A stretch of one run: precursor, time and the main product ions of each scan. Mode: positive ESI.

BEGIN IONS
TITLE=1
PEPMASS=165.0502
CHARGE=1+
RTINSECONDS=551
55.933 7
56.942 36
56.965 6
68.981 18
69.934 5
73.001 4
73.013 9
75.001 3
83.047 3
84.958 8
86.953 35
88.911 6
88.968 100
89.967 4
90.943 2
100.931 63
101.007 8
103.013 20
107.030 5
115.011 2
115.955 3
116.933 3
117.030 24
118.010 4
124.050 3
130.970 3
132.900 13
132.959 19
133.025 9
133.128 3
134.964 8
144.933 5
146.959 14
147.003 7
147.040 19
165.053 3
END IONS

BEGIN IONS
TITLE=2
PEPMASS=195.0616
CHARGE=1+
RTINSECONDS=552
82.961 4
84.960 100
104.991 6
105.010 6
108.083 8
116.989 4
118.947 3
130.942 4
132.898 2
135.038 6
147.021 3
148.957 14
150.964 8
163.013 6
165.937 3
171.895 4
176.872 3
176.911 5
177.031 5
END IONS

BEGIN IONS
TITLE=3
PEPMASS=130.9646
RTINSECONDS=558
69.071 4
70.979 4
84.959 100
86.973 4
98.980 4
103.928 4
130.964 37
END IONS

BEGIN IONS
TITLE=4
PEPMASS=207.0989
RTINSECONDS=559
88.978 2
130.999 4
160.997 6
165.960 2
174.865 1
174.929 6
174.966 1
174.991 7
178.956 6
196.916 4
207.098 100
END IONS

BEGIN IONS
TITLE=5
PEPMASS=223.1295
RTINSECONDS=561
83.020 5
105.911 1
127.003 1
172.977 7
190.945 12
190.988 9
191.104 8
191.951 4
201.922 3
204.889 4
204.983 11
223.129 100
END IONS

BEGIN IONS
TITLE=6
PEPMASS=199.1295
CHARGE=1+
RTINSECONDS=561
64.978 6
84.960 100
88.954 15
95.048 10
104.954 4
120.954 6
124.936 29
135.018 4
136.983 13
137.030 14
137.054 3
138.965 17
140.915 7
147.039 14
148.952 13
148.965 19
149.021 8
150.966 10
152.946 4
155.105 12
166.938 14
166.959 40
166.992 18
167.045 8
169.946 14
175.173 5
180.971 17
186.903 6
199.129 57
END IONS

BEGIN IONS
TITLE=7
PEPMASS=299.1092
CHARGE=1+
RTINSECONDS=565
58.066 16
84.959 15
105.033 6
118.972 14
118.994 2
125.987 5
166.944 11
179.006 4
180.988 9
181.083 11
188.941 1
195.061 17
204.943 12
213.072 54
213.240 1
214.076 17
220.884 9
220.919 14
220.955 2
222.918 4
224.985 3
230.911 13
234.970 2
237.031 1
238.888 14
238.960 8
238.992 1
248.903 6
249.034 1
249.913 4
249.963 10
252.921 2
267.074 3
299.109 100
END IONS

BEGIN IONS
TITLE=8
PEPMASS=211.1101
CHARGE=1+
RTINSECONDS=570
68.982 34
69.014 2
71.047 21
80.945 34
84.957 36
88.914 16
130.954 10
132.898 8
136.073 14
137.094 13
138.914 11
139.017 22
147.012 10
147.037 13
148.938 3
151.132 5
153.951 8
155.806 3
160.971 4
162.953 5
167.925 28
178.957 100
190.900 6
190.944 16
190.972 2
192.932 17
193.097 8
193.246 4
211.113 48
END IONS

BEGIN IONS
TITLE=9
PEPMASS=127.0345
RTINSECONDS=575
57.071 2
68.999 4
76.996 3
95.008 5
96.984 4
98.932 2
108.985 4
109.024 49
109.101 25
110.986 3
111.010 5
127.034 100
END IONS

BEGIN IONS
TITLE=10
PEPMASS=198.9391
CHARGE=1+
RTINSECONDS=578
57.068 8
70.064 6
80.993 6
84.959 100
86.961 9
88.954 9
95.005 11
106.987 9
119.084 11
120.955 4
124.937 9
134.943 17
134.979 6
135.021 14
135.978 11
136.906 2
138.963 6
141.958 2
141.986 11
145.097 5
148.957 10
150.942 6
150.964 10
151.001 11
152.903 5
152.978 6
162.936 9
166.959 31
180.896 2
180.972 14
181.008 5
END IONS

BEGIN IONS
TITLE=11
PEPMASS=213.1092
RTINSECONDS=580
83.020 2
84.958 2
120.159 2
134.941 4
150.943 1
151.032 2
167.107 2
180.946 13
181.029 1
181.087 1
182.920 3
185.026 3
187.943 1
194.964 4
195.042 13
195.101 3
195.946 3
196.946 1
202.937 3
213.110 100
END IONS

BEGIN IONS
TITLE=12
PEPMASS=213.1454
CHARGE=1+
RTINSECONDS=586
56.964 18
70.064 39
84.959 100
112.974 6
134.940 35
150.965 44
152.901 15
154.966 19
162.933 18
163.015 65
163.116 5
168.932 23
168.979 9
171.927 3
177.028 64
177.067 2
183.013 6
194.906 5
194.936 19
194.989 12
195.004 17
204.045 4
204.134 7
END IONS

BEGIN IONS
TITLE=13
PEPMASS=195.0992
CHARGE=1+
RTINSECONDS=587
55.931 5
56.048 4
59.071 7
61.039 6
68.998 5
84.960 100
95.035 3
108.050 3
116.934 12
130.945 12
139.118 4
144.941 6
147.019 2
148.959 13
162.912 3
162.948 6
163.013 7
177.022 3
177.088 5
193.086 7
END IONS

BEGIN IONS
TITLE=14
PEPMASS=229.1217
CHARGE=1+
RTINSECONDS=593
84.960 47
84.982 5
86.992 42
88.976 49
99.044 71
120.922 100
120.982 3
139.003 33
146.935 84
146.959 47
149.005 34
149.019 9
150.910 9
150.973 25
154.892 14
155.892 19
172.054 31
178.928 68
178.974 54
179.146 7
180.907 56
180.936 3
182.900 24
183.073 14
192.935 55
196.983 22
198.946 20
210.918 23
210.958 49
END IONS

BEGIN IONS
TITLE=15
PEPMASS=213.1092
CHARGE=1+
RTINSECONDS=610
84.959 100
118.948 11
133.002 10
139.057 21
145.008 37
151.919 14
163.014 30
164.981 21
176.948 14
178.947 21
181.012 19
185.923 29
192.934 3
195.970 9
213.109 82
END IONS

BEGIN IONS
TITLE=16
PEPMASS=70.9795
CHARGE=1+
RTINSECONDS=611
53.038 55
56.026 8
70.981 100
END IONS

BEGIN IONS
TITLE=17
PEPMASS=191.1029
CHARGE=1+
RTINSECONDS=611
53.006 65
53.020 9
53.041 2
69.001 13
81.030 16
81.066 50
81.084 9
84.958 100
84.985 2
88.980 50
96.943 11
100.002 9
103.013 19
105.067 4
115.032 33
116.991 49
118.920 45
124.960 23
127.004 27
128.970 23
133.004 53
133.941 42
135.050 40
135.062 9
139.005 26
147.043 14
151.932 76
151.965 6
151.992 3
156.910 46
158.096 36
172.933 60
172.990 2
182.905 5
187.964 31
END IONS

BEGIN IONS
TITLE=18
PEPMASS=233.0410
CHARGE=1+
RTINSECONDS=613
67.018 18
84.959 100
86.962 6
88.997 5
99.029 21
105.056 7
120.875 5
130.943 6
136.929 15
141.056 17
142.980 22
144.973 4
146.959 4
152.959 12
152.995 9
158.931 6
168.916 23
168.954 8
168.991 4
170.931 28
172.934 7
175.004 11
180.969 5
181.925 16
182.883 29
182.972 12
186.941 7
187.069 8
190.027 7
196.946 9
201.004 9
201.092 5
214.941 27
215.943 5
230.927 5
233.045 5
END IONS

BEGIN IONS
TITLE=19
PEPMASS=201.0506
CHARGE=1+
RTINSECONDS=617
55.054 28
84.959 24
88.951 6
90.983 10
97.070 7
121.048 17
136.932 100
138.909 5
138.978 9
140.945 13
143.969 16
152.961 15
154.936 13
165.077 13
168.954 13
END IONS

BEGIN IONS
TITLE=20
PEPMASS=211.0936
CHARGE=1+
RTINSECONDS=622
56.964 36
84.935 20
84.958 59
106.901 10
117.032 6
122.105 12
122.965 12
132.902 14
136.932 14
149.059 36
153.087 7
159.981 2
160.936 15
160.975 7
160.995 40
161.024 61
162.977 36
163.030 14
166.941 11
169.930 10
169.962 4
174.961 4
176.965 9
178.957 100
179.229 2
180.991 14
192.938 52
192.966 14
192.992 17
193.043 16
194.984 8
END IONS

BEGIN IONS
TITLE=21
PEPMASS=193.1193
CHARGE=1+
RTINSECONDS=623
56.963 8
58.933 3
58.961 31
84.958 100
85.958 10
114.982 20
116.971 20
117.974 4
118.921 7
118.988 19
126.965 7
128.963 14
128.986 11
131.009 5
132.958 19
133.906 36
134.010 22
152.098 3
154.961 3
160.940 7
160.955 2
160.983 12
161.060 18
161.075 7
161.936 27
162.903 8
172.931 14
174.967 8
END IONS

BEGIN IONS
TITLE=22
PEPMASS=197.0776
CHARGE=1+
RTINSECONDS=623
54.984 14
73.044 59
84.958 91
87.015 14
102.968 46
103.013 60
107.947 100
113.060 83
118.941 30
132.906 9
133.020 39
134.918 21
134.957 10
137.061 70
139.024 81
139.054 31
139.066 11
141.861 30
146.931 30
146.956 98
147.039 43
148.968 9
149.020 76
160.937 30
160.976 49
160.993 11
161.015 34
161.093 88
164.945 15
165.012 44
165.046 54
166.938 47
178.909 45
178.973 17
180.946 6
188.856 19
END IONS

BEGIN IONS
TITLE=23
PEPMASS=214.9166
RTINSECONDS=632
135.114 7
136.928 6
154.970 1
155.104 9
170.923 3
182.933 2
182.961 2
182.976 8
183.028 5
196.934 6
196.984 5
197.036 3
197.096 3
198.937 13
198.956 15
205.942 7
214.915 100
END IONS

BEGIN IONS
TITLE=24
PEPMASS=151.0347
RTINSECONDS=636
71.050 6
84.960 7
86.957 2
116.985 15
118.988 21
122.947 7
132.970 3
133.026 38
133.066 5
133.885 1
151.034 100
END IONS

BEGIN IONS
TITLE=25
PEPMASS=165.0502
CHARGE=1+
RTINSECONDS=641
56.942 36
68.982 11
70.981 3
84.956 5
86.952 50
88.968 100
89.016 6
90.992 4
95.019 3
98.961 4
100.932 88
101.007 20
102.970 5
103.014 19
116.931 6
116.995 5
117.030 22
119.010 4
119.077 4
121.006 3
121.940 5
124.987 3
132.903 5
132.958 15
144.963 4
146.961 3
147.006 3
147.034 4
END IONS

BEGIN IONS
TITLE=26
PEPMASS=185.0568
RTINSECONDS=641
127.004 1
132.943 5
136.983 1
141.022 3
152.948 17
152.980 7
153.027 2
153.090 3
153.102 1
166.995 7
167.042 5
168.941 2
170.912 1
170.990 1
185.056 100
END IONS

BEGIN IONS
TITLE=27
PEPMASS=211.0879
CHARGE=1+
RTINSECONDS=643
60.078 23
68.981 59
69.018 3
79.056 6
84.958 100
85.872 9
131.906 6
134.920 18
139.013 29
147.041 23
149.006 38
150.086 8
150.961 14
160.927 12
162.983 12
164.960 28
165.059 51
166.087 43
166.135 3
166.937 4
167.037 26
167.081 4
176.922 26
178.956 63
181.052 23
181.791 9
192.934 49
193.038 14
193.055 14
196.969 37
211.089 48
END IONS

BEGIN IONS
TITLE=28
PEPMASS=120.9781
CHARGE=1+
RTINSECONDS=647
56.942 3
56.965 4
59.007 22
59.030 3
60.985 8
61.038 16
62.982 11
64.975 4
67.934 3
72.986 14
75.001 14
84.959 21
86.953 4
88.952 100
89.017 10
90.994 10
92.901 8
92.990 4
93.013 18
93.967 7
102.992 3
112.989 3
117.022 6
END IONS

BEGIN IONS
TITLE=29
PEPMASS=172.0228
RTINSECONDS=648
90.983 7
97.101 4
98.059 8
117.944 2
131.001 2
154.035 6
156.066 13
156.101 1
162.955 12
172.024 100
END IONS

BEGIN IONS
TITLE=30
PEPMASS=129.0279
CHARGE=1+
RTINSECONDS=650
55.004 8
56.941 17
65.983 7
68.940 2
68.982 5
74.970 5
79.014 12
82.963 5
84.961 9
85.011 4
85.024 13
97.003 100
100.929 5
100.972 12
END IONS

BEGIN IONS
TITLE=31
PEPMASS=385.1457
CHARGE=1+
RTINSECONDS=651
77.006 1
83.045 1
109.023 3
127.034 4
169.032 3
180.072 3
195.063 14
213.071 20
221.116 6
245.112 4
248.937 9
270.967 2
271.074 2
281.097 35
288.890 2
299.111 63
302.895 2
306.942 3
317.978 2
320.905 3
334.887 6
352.342 3
357.901 9
366.872 4
367.167 3
382.866 3
385.146 100
END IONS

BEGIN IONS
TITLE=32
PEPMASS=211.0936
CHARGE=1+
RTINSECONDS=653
51.940 12
58.065 13
68.984 11
76.926 10
84.958 32
94.940 9
116.960 11
116.980 2
121.023 52
121.062 3
124.991 12
132.966 32
146.959 26
147.042 20
152.004 5
160.971 5
161.023 4
166.937 65
167.074 22
168.939 12
178.881 10
178.954 52
178.987 15
179.026 18
179.043 6
180.983 6
192.937 100
193.014 9
193.038 5
193.096 9
196.962 10
205.929 2
END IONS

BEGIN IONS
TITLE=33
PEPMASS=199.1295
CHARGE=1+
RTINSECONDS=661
56.964 9
82.020 9
84.959 100
88.997 8
90.979 14
105.009 5
116.929 5
118.984 5
119.088 2
120.952 19
121.002 3
123.110 4
124.940 10
134.892 7
134.938 9
134.989 10
135.019 20
136.984 11
137.925 14
138.973 7
140.983 4
146.060 4
150.960 3
151.000 4
152.906 13
154.951 7
158.992 2
165.918 12
166.932 7
166.958 17
166.994 14
167.046 13
179.021 6
180.972 6
181.011 15
199.130 13
END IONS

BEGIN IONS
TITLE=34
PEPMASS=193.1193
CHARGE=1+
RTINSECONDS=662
56.942 19
56.966 64
82.950 8
84.959 79
84.976 41
86.954 20
100.933 21
102.943 15
118.913 22
128.960 28
128.997 55
129.014 36
129.050 5
129.926 52
130.974 9
131.010 100
132.966 17
135.018 36
135.045 2
136.074 18
140.072 31
146.960 40
147.082 6
148.109 36
157.060 6
160.975 20
161.023 79
161.056 3
163.027 7
172.969 22
174.968 34
175.113 14
END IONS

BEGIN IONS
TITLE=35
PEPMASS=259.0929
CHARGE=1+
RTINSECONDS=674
70.981 4
81.001 25
84.960 100
84.994 3
118.927 9
124.941 17
141.024 6
141.035 3
145.982 6
180.938 18
182.905 6
190.934 10
194.932 27
194.969 6
194.994 4
195.066 5
198.934 10
210.907 6
212.915 11
212.966 5
214.073 5
226.926 8
227.029 5
228.893 6
229.897 7
232.186 2
238.923 9
259.091 9
END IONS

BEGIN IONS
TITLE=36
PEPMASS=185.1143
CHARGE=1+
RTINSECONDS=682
55.052 52
56.940 10
58.960 62
59.047 25
70.957 6
84.956 2
88.952 12
90.992 26
92.992 15
104.959 8
113.941 49
118.970 18
120.950 32
121.004 6
122.967 71
123.021 3
125.107 17
127.003 13
134.868 7
135.020 82
135.073 3
135.121 4
136.985 100
137.036 59
138.036 10
152.163 5
152.979 52
153.025 19
154.982 6
156.892 7
166.993 59
167.207 3
185.112 20
END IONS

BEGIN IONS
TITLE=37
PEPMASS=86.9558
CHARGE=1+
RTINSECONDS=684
57.031 20
58.939 55
58.949 23
59.011 9
62.890 12
68.981 82
69.069 100
69.096 5
73.043 48
86.954 90
END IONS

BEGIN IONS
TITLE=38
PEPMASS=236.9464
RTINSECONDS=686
83.022 3
84.959 5
88.979 15
170.934 4
172.972 6
172.987 8
176.995 3
191.002 4
201.015 3
204.882 10
204.962 25
205.010 13
205.038 12
205.097 1
205.895 9
205.920 1
205.984 2
211.958 3
212.039 10
212.095 1
218.973 4
218.992 1
219.093 8
219.983 2
221.116 3
236.947 100
END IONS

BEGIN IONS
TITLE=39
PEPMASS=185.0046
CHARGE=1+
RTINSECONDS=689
55.055 22
60.988 34
68.983 7
84.960 14
86.950 26
88.948 15
90.993 24
92.947 18
101.006 26
104.956 22
106.974 26
107.081 7
111.091 17
111.958 19
115.004 13
116.933 25
120.951 24
121.004 8
121.098 7
122.967 100
123.018 25
134.969 12
135.022 57
136.984 77
137.031 9
137.978 13
140.911 10
149.094 14
152.903 26
152.943 21
152.980 48
153.032 20
154.868 8
154.914 12
167.006 39
180.919 18
END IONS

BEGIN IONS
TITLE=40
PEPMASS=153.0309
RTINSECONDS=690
57.071 21
70.978 13
88.952 24
105.009 4
116.984 10
120.953 14
120.978 44
121.008 16
121.043 19
125.060 14
134.954 13
134.977 2
135.026 11
153.029 100
END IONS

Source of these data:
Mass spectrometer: 6545 Q-TOF LC/MS
Run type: blank
Study: Metadata upload MSV000089900 -GNPS - Untargeted metabolomics of mice BALF (treatment of ARDS with engineered EVs) (POSITIVE mode)
Repository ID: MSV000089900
